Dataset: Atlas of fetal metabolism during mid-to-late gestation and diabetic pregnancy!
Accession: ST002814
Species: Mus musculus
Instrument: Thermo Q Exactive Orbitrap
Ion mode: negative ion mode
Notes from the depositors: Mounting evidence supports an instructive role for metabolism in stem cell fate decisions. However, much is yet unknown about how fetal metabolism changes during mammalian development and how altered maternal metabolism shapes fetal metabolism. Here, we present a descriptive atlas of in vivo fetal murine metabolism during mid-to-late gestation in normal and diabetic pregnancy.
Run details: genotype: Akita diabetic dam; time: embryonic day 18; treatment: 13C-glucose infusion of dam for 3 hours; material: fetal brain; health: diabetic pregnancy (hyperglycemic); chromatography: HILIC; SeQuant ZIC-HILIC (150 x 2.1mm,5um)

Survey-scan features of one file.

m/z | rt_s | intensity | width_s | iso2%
219.0688 | 459 | 7.0e4 | 15 | -
394.0972 | 459 | 6.7e4 | 15 | -
221.0755 | 459 | 6.4e4 | 18 | -
417.0931 | 459 | 5.7e4 | 12 | -
130.0856 | 459 | 5.5e4 | 62 | -
163.0234 | 459 | 3.5e4 | 15 | -
143.0443 | 459 | 3.0e4 | 15 | -
130.9992 | 462 | 2.1e5 | 18 | -
593.1410 | 462 | 2.0e5 | 15 | -
613.1572 | 462 | 2.0e5 | 12 | -
264.1078 | 462 | 1.9e5 | 21 | -
313.1270 | 462 | 1.7e5 | 15 | -
306.0567 | 462 | 1.5e5 | 21 | -
328.0568 | 462 | 1.4e5 | 18 | -
272.0877 | 462 | 1.3e5 | 24 | -
481.0982 | 462 | 1.1e5 | 15 | -
339.0618 | 462 | 1.0e5 | 18 | -
146.0234 | 462 | 9.7e4 | 36 | -
182.9710 | 462 | 9.1e4 | 15 | -
96.9758 | 462 | 8.8e4 | 318 | -
129.5391 | 462 | 5.9e4 | 27 | -
135.5392 | 462 | 4.9e4 | 18 | -
286.0078 | 462 | 4.3e4 | 21 | -
105.0540 | 462 | 2.9e4 | 87 | -
324.0830 | 465 | 1.9e5 | 15 | -
323.0795 | 465 | 1.6e5 | 18 | -
168.0228 | 465 | 1.6e5 | 24 | -
147.0411 | 465 | 1.6e5 | 15 | -
444.1697 | 465 | 1.5e5 | 18 | -
353.0710 | 465 | 1.4e5 | 21 | -
340.0774 | 465 | 1.4e5 | 18 | -
328.1266 | 465 | 1.3e5 | 12 | -
182.9904 | 465 | 1.1e5 | 123 | -
225.0979 | 465 | 7.8e4 | 21 | -
170.9953 | 465 | 7.4e4 | 36 | -
599.1607 | 465 | 6.8e4 | 12 | -
358.0895 | 465 | 6.8e4 | 15 | -
76.5189 | 465 | 6.0e4 | 21 | -
236.0292 | 465 | 5.9e4 | 21 | -
290.0615 | 465 | 5.7e4 | 18 | -
380.0812 | 465 | 5.6e4 | 12 | -
144.0649 | 465 | 4.9e4 | 12 | -
140.0700 | 465 | 4.7e4 | 49 | -
276.1090 | 465 | 4.3e4 | 24 | -
271.0591 | 465 | 4.0e4 | 15 | -
153.5310 | 465 | 3.9e4 | 18 | -
146.0223 | 468 | 2.4e5 | 12 | -
307.1132 | 468 | 1.6e5 | 57 | -
165.0572 | 468 | 1.6e5 | 18 | -
214.0824 | 468 | 1.4e5 | 21 | -
148.0443 | 468 | 1.1e5 | 12 | -
99.0434 | 468 | 1.0e5 | 21 | -
146.0187 | 468 | 9.3e4 | 12 | -
429.1025 | 468 | 9.1e4 | 15 | -
214.1312 | 468 | 7.9e4 | 18 | -
263.0780 | 468 | 7.5e4 | 12 | -
213.9652 | 468 | 7.4e4 | 18 | -
191.0651 | 468 | 7.2e4 | 15 | -
112.9593 | 468 | 7.1e4 | 675 | -
704.1949 | 468 | 6.7e4 | 18 | -
306.2203 | 468 | 6.7e4 | 21 | -
102.0646 | 468 | 6.1e4 | 18 | -
84.0439 | 468 | 4.3e4 | 27 | -
321.0643 | 468 | 4.2e4 | 15 | -
173.0436 | 468 | 3.7e4 | 12 | -
93.0329 | 468 | 3.0e4 | 68 | -
95.9601 | 470 | 2.2e5 | 12 | -
361.1000 | 470 | 1.8e5 | 15 | -
293.0979 | 470 | 1.1e5 | 15 | -
544.1646 | 470 | 1.1e5 | 12 | -
182.9545 | 470 | 9.6e4 | 159 | -
96.9644 | 470 | 9.5e4 | 12 | -
475.1440 | 470 | 9.0e4 | 15 | -
363.1065 | 470 | 8.8e4 | 15 | -
204.0499 | 470 | 7.9e4 | 15 | -
146.0539 | 470 | 7.7e4 | 12 | -
151.0110 | 470 | 6.9e4 | 18 | -
295.1040 | 470 | 6.9e4 | 12 | -
149.0481 | 470 | 6.7e4 | 15 | -
258.0373 | 470 | 5.8e4 | 12 | -
303.0309 | 470 | 5.1e4 | 21 | -
357.1318 | 470 | 5.0e4 | 18 | -
173.0549 | 470 | 4.9e4 | 15 | -
260.0875 | 470 | 4.4e4 | 15 | -
317.0862 | 470 | 4.2e4 | 18 | -
146.0369 | 473 | 2.0e5 | 24 | -
96.9577 | 473 | 1.8e5 | 12 | -
96.9788 | 473 | 1.6e5 | 18 | -
105.0644 | 473 | 1.4e5 | 21 | -
154.0255 | 473 | 1.3e5 | 24 | -
214.0140 | 473 | 1.3e5 | 15 | -
96.9427 | 473 | 1.2e5 | 18 | -
146.0520 | 473 | 1.2e5 | 21 | -
182.9364 | 473 | 1.1e5 | 43 | -
146.0610 | 473 | 1.0e5 | 12 | -
659.2275 | 473 | 1.0e5 | 15 | -
146.0691 | 473 | 1.0e5 | 15 | -
226.0469 | 473 | 9.5e4 | 24 | -
146.0894 | 473 | 9.3e4 | 27 | -
169.0294 | 473 | 9.2e4 | 24 | -
476.1625 | 473 | 9.1e4 | 18 | -
247.0921 | 473 | 8.4e4 | 21 | -
170.0327 | 473 | 6.9e4 | 27 | -
242.0784 | 473 | 6.8e4 | 18 | -
146.0584 | 473 | 6.8e4 | 15 | -
245.0551 | 473 | 6.6e4 | 24 | -
102.0433 | 473 | 6.3e4 | 21 | -
477.1660 | 473 | 6.3e4 | 15 | -
250.0920 | 473 | 6.3e4 | 24 | -
294.1008 | 473 | 6.1e4 | 15 | -
215.0445 | 473 | 4.8e4 | 18 | -
102.0270 | 473 | 3.9e4 | 18 | -
209.0682 | 473 | 3.6e4 | 15 | -
316.0826 | 473 | 3.5e4 | 15 | -
228.0627 | 476 | 2.2e5 | 21 | -
146.0491 | 476 | 1.8e5 | 24 | -
244.0173 | 476 | 1.8e5 | 18 | -
294.0498 | 476 | 1.7e5 | 18 | -
244.0709 | 476 | 1.5e5 | 15 | -
244.0683 | 476 | 1.4e5 | 15 | -
71.0121 | 476 | 1.3e5 | 19 | -
98.9722 | 476 | 1.2e5 | 21 | -
148.0572 | 476 | 9.9e4 | 18 | -
146.0315 | 476 | 8.6e4 | 21 | -
661.2349 | 476 | 8.6e4 | 12 | -
548.1878 | 476 | 8.3e4 | 12 | -
180.9505 | 476 | 7.4e4 | 24 | -
478.1693 | 476 | 7.1e4 | 15 | -
315.0792 | 476 | 6.3e4 | 21 | -
389.0947 | 476 | 5.7e4 | 21 | -
695.2403 | 476 | 5.6e4 | 12 | -
167.0333 | 476 | 5.5e4 | 15 | -
423.0278 | 476 | 5.4e4 | 21 | -
512.1746 | 476 | 5.3e4 | 12 | -
441.1026 | 476 | 4.0e4 | 12 | -
266.0401 | 476 | 3.7e4 | 27 | -
155.0641 | 476 | 2.9e4 | 46 | -
174.0256 | 479 | 2.2e5 | 13 | -
343.0891 | 479 | 1.7e5 | 18 | -
174.0050 | 479 | 1.3e5 | 15 | -
96.9934 | 479 | 1.1e5 | 21 | -
357.1530 | 479 | 9.3e4 | 15 | -
132.0111 | 479 | 8.3e4 | 31 | -
267.0710 | 479 | 6.7e4 | 24 | -
193.0235 | 479 | 4.6e4 | 46 | -
184.9316 | 479 | 3.9e4 | 128 | -
343.1255 | 479 | 3.3e4 | 25 | -
334.1240 | 482 | 2.3e5 | 22 | -
315.0944 | 482 | 1.9e5 | 22 | -
174.0517 | 482 | 1.7e5 | 28 | -
175.0185 | 482 | 9.5e4 | 22 | -
572.1591 | 482 | 6.2e4 | 12 | -
382.0985 | 482 | 5.9e4 | 15 | -
504.1572 | 482 | 3.9e4 | 13 | -
157.0600 | 482 | 3.3e4 | 41 | -
178.0527 | 486 | 1.7e5 | 25 | -
532.1520 | 486 | 1.6e5 | 16 | -
132.0127 | 486 | 1.0e5 | 25 | -
132.0688 | 486 | 8.2e4 | 25 | -
132.0335 | 486 | 6.6e4 | 16 | -
343.0743 | 486 | 4.8e4 | 15 | -
379.0868 | 486 | 4.1e4 | 13 | -
142.0492 | 486 | 3.8e4 | 50 | -
371.0690 | 489 | 1.8e5 | 13 | -
196.0209 | 489 | 1.5e5 | 22 | -
329.0588 | 489 | 1.1e5 | 16 | -
397.1278 | 489 | 7.7e4 | 22 | -
236.0760 | 489 | 7.1e4 | 22 | -
283.0967 | 489 | 6.0e4 | 22 | -
385.1268 | 489 | 5.4e4 | 16 | -
304.0770 | 489 | 4.3e4 | 22 | -
105.9342 | 489 | 3.6e4 | 50 | -
116.0449 | 489 | 3.5e4 | 19 | -
238.1072 | 489 | 3.0e4 | 53 | -
326.1086 | 489 | 2.3e4 | 12 | -
123.9004 | 489 | 2.3e4 | 50 | -
131.0333 | 492 | 1.1e5 | 28 | -
174.0737 | 492 | 1.0e5 | 19 | -
131.9876 | 492 | 6.7e4 | 22 | -
529.1178 | 492 | 6.6e4 | 12 | -
662.1450 | 492 | 5.0e4 | 12 | -
243.0972 | 492 | 4.5e4 | 19 | -
468.1268 | 492 | 3.5e4 | 28 | -
247.0379 | 492 | 3.3e4 | 16 | -
318.0579 | 492 | 3.1e4 | 15 | -
269.0881 | 492 | 3.0e4 | 12 | -
354.0706 | 495 | 9.8e4 | 19 | -
154.0106 | 495 | 7.5e4 | 22 | -
171.0294 | 495 | 7.4e4 | 22 | -
368.0347 | 495 | 7.2e4 | 13 | -
162.0391 | 495 | 5.4e4 | 34 | -
159.0280 | 495 | 4.6e4 | 19 | -
326.0243 | 495 | 4.6e4 | 13 | -
134.9595 | 495 | 2.9e4 | 50 | -
268.0846 | 495 | 2.8e4 | 13 | -
357.0809 | 495 | 2.1e4 | 13 | -
307.0528 | 498 | 1.0e5 | 13 | -
478.0878 | 498 | 8.7e4 | 19 | -
341.1071 | 498 | 6.6e4 | 28 | -
445.0495 | 498 | 6.6e4 | 13 | -
